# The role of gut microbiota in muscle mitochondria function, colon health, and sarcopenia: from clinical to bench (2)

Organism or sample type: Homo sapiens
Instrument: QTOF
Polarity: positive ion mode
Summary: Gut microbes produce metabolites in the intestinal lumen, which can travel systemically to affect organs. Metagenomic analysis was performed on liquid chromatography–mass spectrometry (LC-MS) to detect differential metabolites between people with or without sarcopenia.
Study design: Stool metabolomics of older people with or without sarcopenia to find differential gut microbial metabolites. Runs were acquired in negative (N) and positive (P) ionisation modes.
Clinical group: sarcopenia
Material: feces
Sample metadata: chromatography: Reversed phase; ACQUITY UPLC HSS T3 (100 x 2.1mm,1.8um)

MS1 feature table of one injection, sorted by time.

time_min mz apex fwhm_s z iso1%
7.78 423.324 4.7e2 5 - -
7.79 427.224 1.4e3 3 - -
7.79 435.321 1.3e3 4 - -
7.79 859.567 1.3e3 3 1 50
7.79 417.311 1.2e3 3 1 28
7.79 884.488 4.7e2 2 - -
7.79 431.315 3.2e2 4 - -
7.80 547.326 3.2e2 5 - -
7.81 471.308 3.6e2 5 - -
7.82 595.220 6.3e2 2 - -
7.82 573.238 6.1e2 4 - -
7.82 365.352 8.7e2 4 - -
7.82 251.201 5.9e2 32 - -
7.82 445.303 4.1e2 2 - -
7.82 583.252 3.4e2 2 - -
7.83 269.211 9.5e2 23 - -
7.84 390.039 1.0e3 3 - -
7.84 311.221 4.7e2 34 - -
7.84 455.350 3.3e2 2 - -
7.85 81.070 3.8e2 12 - -
7.86 337.235 1.1e3 6 - -
7.86 333.203 6.8e2 30 - -
7.87 373.274 4.1e2 3 - -
7.87 418.176 4.0e2 3 - -
7.87 480.212 3.4e2 2 - -
7.87 281.247 1.2e3 32 - -
7.87 346.258 5.6e2 30 - -
7.87 380.243 3.8e2 2 - -
7.87 272.295 2.7e2 4 - -
7.89 293.210 7.0e2 35 - -
7.89 595.218 6.4e2 3 - -
7.89 328.248 4.9e2 35 - -
7.90 338.967 5.4e2 18 - -
7.90 545.311 3.9e2 2 - -
7.91 445.303 6.5e2 3 - -
7.91 517.384 4.1e2 2 - -
7.91 405.311 3.6e2 2 - -
7.91 142.976 7.1e2 27 - -
7.91 291.193 7.0e2 25 - -
7.91 423.321 5.0e2 3 - -
7.91 240.987 3.7e2 16 - -
7.92 205.143 8.8e2 34 - -
7.92 432.161 8.5e2 3 - -
7.92 228.129 6.3e2 30 - -
7.92 107.967 5.2e2 19 - -
7.92 411.271 4.2e2 3 - -
7.92 158.997 3.7e2 11 - -
7.92 346.332 2.7e2 3 - -
7.93 209.154 1.3e3 3 - -
7.93 256.964 1.3e3 24 - -
7.94 364.282 1.6e3 4 - -
7.94 180.978 1.2e3 20 - -
7.95 418.176 5.8e2 3 - -
7.95 547.326 3.9e2 2 - -
7.96 119.085 9.4e2 4 - -
7.96 470.137 6.3e2 3 - -
7.96 89.060 2.9e2 15 - -
7.96 342.300 1.6e3 3 - -
7.96 453.167 7.9e2 3 - -
7.96 360.103 5.1e2 4 - -
7.96 130.159 3.9e2 28 - -
7.97 515.233 1.4e3 3 1 37
7.97 448.155 5.2e2 4 - -
7.97 309.205 5.0e2 31 - -
7.97 404.327 4.2e2 3 - -
7.98 299.258 2.6e2 5 - -
7.99 335.219 6.3e2 24 - -
8.00 462.258 1.4e3 6 1 22
8.00 327.337 4.8e2 5 - -
8.00 349.199 4.2e2 21 - -
8.01 415.182 1.5e3 3 1 28
8.01 442.351 1.1e3 6 1 42
8.01 353.352 5.8e2 4 - -
8.01 452.275 4.5e2 2 - -
8.01 543.295 3.9e2 4 - -
8.02 124.024 7.3e2 34 - -
8.03 321.240 6.7e2 24 - -
8.03 592.320 3.7e2 6 - -
8.03 270.279 2.3e2 2 - -
8.04 351.214 6.0e2 29 - -
8.06 163.133 4.9e2 27 - -
8.06 332.279 4.2e2 26 - -
8.07 101.950 1.3e3 34 - -
8.07 229.141 3.2e2 6 - -
8.10 432.238 1.0e3 3 - -
8.10 119.085 6.6e2 4 - -
8.10 529.889 4.6e2 36 - -
8.10 453.166 4.3e2 2 - -
8.10 714.490 3.8e2 2 - -
8.10 499.209 2.6e2 3 - -
8.11 277.180 4.2e2 3 - -
8.13 314.269 7.6e2 26 - -
8.13 490.337 3.7e2 3 - -
8.15 492.368 5.7e2 2 - -
8.15 531.265 5.3e2 2 - -
8.15 484.240 3.8e2 3 - -
8.15 592.320 3.4e2 5 - -
8.15 589.299 2.9e2 2 - -
8.16 879.544 6.3e2 2 - -
8.16 478.228 6.0e2 2 - -
8.16 299.258 4.7e2 4 - -
8.16 322.122 3.6e2 2 - -
8.17 513.254 4.6e2 2 - -
8.18 408.347 1.6e3 4 1 31
8.18 279.101 1.6e3 3 - -
8.18 541.248 1.2e3 2 - -
8.18 301.083 6.9e2 3 - -
8.18 158.997 3.0e2 4 - -
8.19 342.300 9.2e2 3 - -
8.19 364.282 8.0e2 3 - -
8.19 324.290 7.3e2 3 - -
8.20 262.981 5.6e2 26 - -
8.20 701.370 5.1e2 3 - -
8.21 240.988 3.3e2 3 - -
8.21 526.430 2.4e2 5 - -
8.23 297.242 1.5e3 27 - -
8.23 362.266 1.2e3 3 - -
8.23 313.123 1.0e3 3 - -
8.23 319.224 1.0e3 20 - -
8.23 412.364 6.1e2 3 - -
8.23 107.967 4.0e2 4 - -
8.24 340.284 1.5e3 3 - -
8.24 104.993 6.5e2 26 - -
8.24 157.974 5.3e2 26 - -
8.24 338.968 3.1e2 3 - -
8.25 279.232 9.0e2 18 - -
8.26 418.389 4.9e2 5 - -
8.27 929.478 8.0e2 2 - -
8.29 339.268 1.2e3 4 - -
8.29 375.289 1.1e3 5 - -
8.29 841.509 4.3e2 2 - -
8.29 490.245 3.0e2 3 - -
8.31 478.293 1.1e3 3 1 24
8.31 889.486 6.0e2 4 1 79
8.31 867.511 5.0e2 3 - -
8.31 436.282 4.0e2 3 - -
8.31 376.293 3.5e2 3 - -
8.35 537.303 5.0e2 2 - -
8.36 850.608 1.5e3 2 1 82
8.36 898.680 1.3e3 2 - -
8.36 355.263 1.2e3 4 - -
8.36 477.312 1.0e3 2 - -
8.36 830.640 6.0e2 4 - -
8.36 442.352 5.4e2 7 - -
8.36 897.675 1.2e3 2 - -
8.36 828.626 7.0e2 3 1 85
8.37 424.342 7.5e2 6 - -
8.40 331.340 3.6e2 9 - -
8.41 281.247 1.0e3 41 - -
8.41 397.310 5.6e2 2 - -
8.41 677.371 4.1e2 2 - -
8.41 346.258 3.3e2 14 - -
8.42 314.269 8.2e2 37 - -
8.42 311.221 3.9e2 22 - -
8.42 328.248 3.5e2 19 - -
8.42 267.158 2.7e2 2 - -
8.43 362.266 5.0e2 4 - -
8.43 441.336 4.9e2 49 - -
8.43 81.070 3.5e2 11 - -
8.43 89.060 3.2e2 10 - -
8.44 340.285 7.7e2 4 - -
8.44 459.346 3.6e2 10 - -
8.44 517.348 3.4e2 15 - -
8.44 158.997 2.6e2 3 - -
8.45 256.964 9.2e2 17 - -
8.45 335.219 3.9e2 20 - -
8.45 385.343 3.9e2 3 - -
8.46 314.305 5.1e2 7 - -
8.47 140.002 1.6e3 19 - -
8.47 537.215 1.2e3 3 1 34
8.47 95.085 3.1e2 6 - -
8.49 397.309 6.5e2 3 - -
8.49 501.354 2.8e2 5 - -
8.50 356.352 1.3e3 5 1 26
8.50 180.978 1.0e3 18 - -
8.50 415.320 8.9e2 3 - -
8.50 473.323 7.8e2 4 - -
8.50 901.672 6.9e2 2 - -
8.50 398.326 5.9e2 9 - -
8.50 392.254 4.2e2 2 - -
8.51 466.352 6.6e2 3 - -
8.51 400.378 3.3e2 2 - -
8.52 437.193 6.8e2 3 - -
8.52 463.377 3.2e2 4 - -
8.52 251.201 3.1e2 4 - -
8.53 415.211 1.2e3 4 1 31
8.54 321.240 5.8e2 38 - -
8.54 457.331 5.4e2 17 - -
8.54 298.246 4.4e2 38 - -
8.54 284.295 3.8e2 5 - -
8.55 506.383 9.2e2 4 - -
8.55 124.024 8.0e2 31 - -
8.55 351.214 3.6e2 21 - -
8.56 142.976 5.9e2 17 - -
8.58 104.993 7.3e2 28 - -
8.58 577.406 5.5e2 3 - -
8.58 339.159 5.4e2 3 - -
8.58 503.420 3.8e2 2 - -
8.59 541.280 1.3e3 6 1 39
8.59 314.305 2.4e2 2 - -
8.60 101.950 9.7e2 17 - -
8.60 262.981 4.9e2 16 - -
8.60 158.963 3.0e2 4 - -
8.60 80.948 2.8e2 8 - -
8.61 513.254 7.9e2 3 - -
8.61 475.341 4.6e2 19 - -
8.62 337.235 7.5e2 21 - -
8.62 157.018 6.5e2 18 - -
8.62 157.974 5.9e2 38 - -
8.62 94.041 4.8e2 45 - -
8.62 454.388 4.5e2 2 - -
8.63 333.203 4.8e2 32 - -
8.63 457.366 4.1e2 4 - -
8.63 89.060 2.9e2 4 - -
8.64 291.193 3.8e2 17 - -
8.64 320.228 3.0e2 3 - -
8.65 245.151 1.0e3 3 - -
8.65 445.331 3.9e2 2 - -
8.65 309.205 2.8e2 3 - -
8.66 459.346 3.7e2 12 - -
8.67 300.290 3.2e2 4 - -
8.68 313.274 4.7e2 3 - -
8.69 907.575 9.0e2 3 - -
8.69 342.300 7.6e2 3 - -
8.69 450.357 7.5e2 3 - -
8.69 589.301 6.2e2 6 - -
8.69 492.245 5.9e2 3 - -
8.69 498.256 4.4e2 4 - -
8.70 497.223 1.0e3 3 1 27
8.70 376.321 7.1e2 3 - -
8.70 448.155 6.7e2 3 - -
8.70 360.103 6.8e2 3 - -
8.70 470.137 5.8e2 3 - -
8.72 557.291 7.1e2 3 - -
8.72 413.171 3.4e2 2 - -
8.73 538.243 8.3e2 3 - -
8.73 243.102 8.0e2 3 - -
8.73 261.112 5.7e2 2 - -
8.73 543.198 5.3e2 2 - -
8.73 537.194 4.5e2 2 - -
8.73 380.202 4.3e2 2 - -
8.74 163.133 5.0e2 53 - -
8.74 291.194 3.7e2 4 - -
8.74 406.343 3.2e2 3 - -
8.75 158.964 3.0e2 8 - -
8.75 262.981 3.3e2 7 - -
8.76 142.976 5.0e2 12 - -
8.76 518.322 4.2e2 2 - -
8.77 448.342 8.4e2 8 - -
8.77 335.219 3.2e2 11 - -
8.78 496.339 1.3e3 4 1 25
8.78 411.359 6.9e2 4 1 38
8.79 317.207 4.1e2 2 - -
8.79 424.342 4.0e2 9 - -
8.80 351.215 2.4e2 3 - -
8.80 280.235 2.7e2 4 - -
8.80 328.247 2.6e2 3 - -
8.81 320.228 3.7e2 6 - -
8.81 80.948 2.7e2 6 - -
8.83 425.341 1.1e3 15 - -
8.83 501.354 6.6e2 17 - -
8.84 332.331 5.7e2 5 - -
8.84 600.416 5.5e2 12 - -
8.85 412.342 5.3e2 8 - -
8.85 371.257 3.8e2 2 - -
8.85 165.090 3.7e2 13 - -
8.85 484.341 3.2e2 2 - -
8.86 311.221 3.6e2 17 - -
8.86 309.205 3.0e2 8 - -
8.86 95.085 2.8e2 3 - -
8.87 443.351 1.2e3 17 - -
8.87 346.259 2.6e2 3 - -
8.89 344.107 1.2e3 3 - -
8.89 432.160 8.0e2 3 - -
8.89 332.279 4.4e2 46 - -
8.89 313.123 4.3e2 2 - -
8.89 486.168 4.2e2 2 - -
8.90 454.389 6.1e2 3 - -
8.90 461.361 3.7e2 16 - -
8.91 470.384 6.7e2 7 - -
8.91 411.358 3.8e2 2 - -
8.92 349.273 5.0e2 10 - -
8.92 81.070 4.3e2 12 - -
8.93 589.300 5.7e2 21 - -
8.94 457.331 4.1e2 4 - -
8.94 346.258 2.8e2 6 - -
8.94 475.340 2.5e2 5 - -
8.95 480.308 6.3e2 6 - -
8.97 501.225 5.9e2 23 - -
8.97 312.253 3.6e2 2 - -
8.99 142.976 3.4e2 5 - -
9.01 205.143 8.2e2 53 - -
9.01 603.333 5.8e2 3 - -
9.01 598.379 3.7e2 3 - -
9.02 367.284 7.4e2 7 - -
9.03 279.232 1.4e3 54 - -
9.03 463.377 5.1e2 52 - -
9.03 372.311 4.3e2 2 - -
9.03 207.159 2.8e2 5 - -
9.04 389.266 2.8e2 7 - -
9.05 452.321 5.0e2 13 - -
9.05 457.278 3.5e2 5 - -
9.05 298.246 3.4e2 9 - -
9.05 526.430 3.0e2 9 - -
9.06 297.149 9.2e2 4 - -
9.06 319.130 3.8e2 2 - -
9.07 293.209 1.1e3 4 - -
9.07 253.216 5.1e2 2 - -
9.08 522.354 3.8e2 5 - -
9.08 468.307 3.7e2 5 - -
9.09 142.976 3.9e2 10 - -
9.09 539.318 3.4e2 2 - -
9.09 80.948 2.6e2 6 - -
9.10 598.379 6.7e2 3 - -
9.10 321.239 3.3e2 12 - -
9.11 603.334 1.1e3 3 1 33
9.11 401.289 4.3e2 2 - -
9.11 335.219 3.6e2 17 - -
9.12 600.416 4.8e2 19 - -
9.12 510.356 3.4e2 3 - -
9.12 459.345 2.7e2 9 - -
9.14 431.312 5.2e2 6 - -
9.14 454.142 4.0e2 2 - -
9.14 344.107 3.6e2 2 - -
9.14 158.964 3.4e2 6 - -
9.15 228.129 6.6e2 20 - -
9.15 453.294 3.5e2 3 - -
9.16 373.274 1.2e3 3 1 33
9.17 207.159 3.0e2 5 - -
9.18 425.341 1.3e3 8 - -
9.18 186.119 2.4e2 6 - -
9.19 180.978 7.1e2 9 - -
9.19 229.140 3.5e2 3 - -
9.19 165.091 3.5e2 5 - -
9.20 415.181 6.2e2 2 - -
9.20 561.331 5.8e2 4 - -
9.20 601.419 2.3e2 6 - -
9.22 104.993 6.3e2 8 - -
9.22 157.018 3.2e2 4 - -
9.23 358.368 1.2e3 5 1 23
9.23 272.258 4.8e2 2 - -
9.23 351.215 3.0e2 7 - -
9.23 320.228 2.7e2 3 - -
9.24 529.890 6.0e2 20 - -
9.24 295.227 5.7e2 65 - -
9.24 383.279 4.2e2 3 - -
9.24 468.308 3.8e2 2 - -
9.24 312.253 1.5e3 3 - -
9.24 461.362 5.0e2 14 - -
9.24 261.112 3.2e2 4 - -
9.25 414.357 4.8e2 19 - -
9.26 94.041 4.9e2 114 - -
9.26 517.342 3.6e2 3 - -
9.26 441.333 3.4e2 2 - -
9.27 453.294 7.0e2 2 - -
9.27 413.266 3.2e2 3 - -
9.28 359.294 1.4e3 3 1 21
9.28 415.281 8.3e2 3 - -
9.28 455.312 4.8e2 2 - -
9.28 352.246 4.2e2 2 - -
9.28 423.283 4.1e2 2 - -
9.28 531.365 3.2e2 3 - -
9.28 452.371 2.8e2 4 - -
9.29 474.349 5.0e2 2 - -
9.29 560.367 4.2e2 2 - -
9.29 603.334 2.9e2 2 - -
9.29 515.319 1.3e3 2 - -
9.29 485.322 4.5e2 5 - -
9.29 457.289 4.3e2 5 - -
9.30 485.359 2.9e2 7 - -
9.31 589.301 3.7e2 6 - -
9.31 482.405 2.7e2 4 - -
9.32 337.235 4.7e2 22 - -
9.32 408.294 4.1e2 2 - -
9.33 321.239 3.7e2 4 - -
9.33 157.018 3.3e2 4 - -
9.33 452.321 3.2e2 4 - -
9.34 130.108 7.4e2 47 - -
9.34 333.204 3.5e2 4 - -
9.34 158.964 3.3e2 8 - -
9.34 281.173 3.3e2 3 - -
9.34 427.282 9.6e2 5 - -
9.34 422.326 4.3e2 3 - -
9.34 335.219 3.4e2 23 - -
9.34 320.228 2.8e2 3 - -
9.35 470.383 1.1e3 9 - -
9.35 405.300 8.6e2 4 - -
9.35 532.336 8.0e2 4 - -
9.35 395.277 3.5e2 2 - -
9.35 570.915 3.0e2 4 - -
9.35 142.976 2.9e2 4 - -
9.35 107.070 2.6e2 4 - -
9.37 570.458 2.3e2 3 - -
9.38 163.133 5.7e2 25 - -
9.38 471.387 3.5e2 4 - -
9.39 457.331 7.5e2 3 - -
9.39 89.060 2.7e2 7 - -
9.39 439.319 6.4e2 3 - -
9.39 101.950 5.1e2 25 - -
9.40 333.203 3.2e2 14 - -
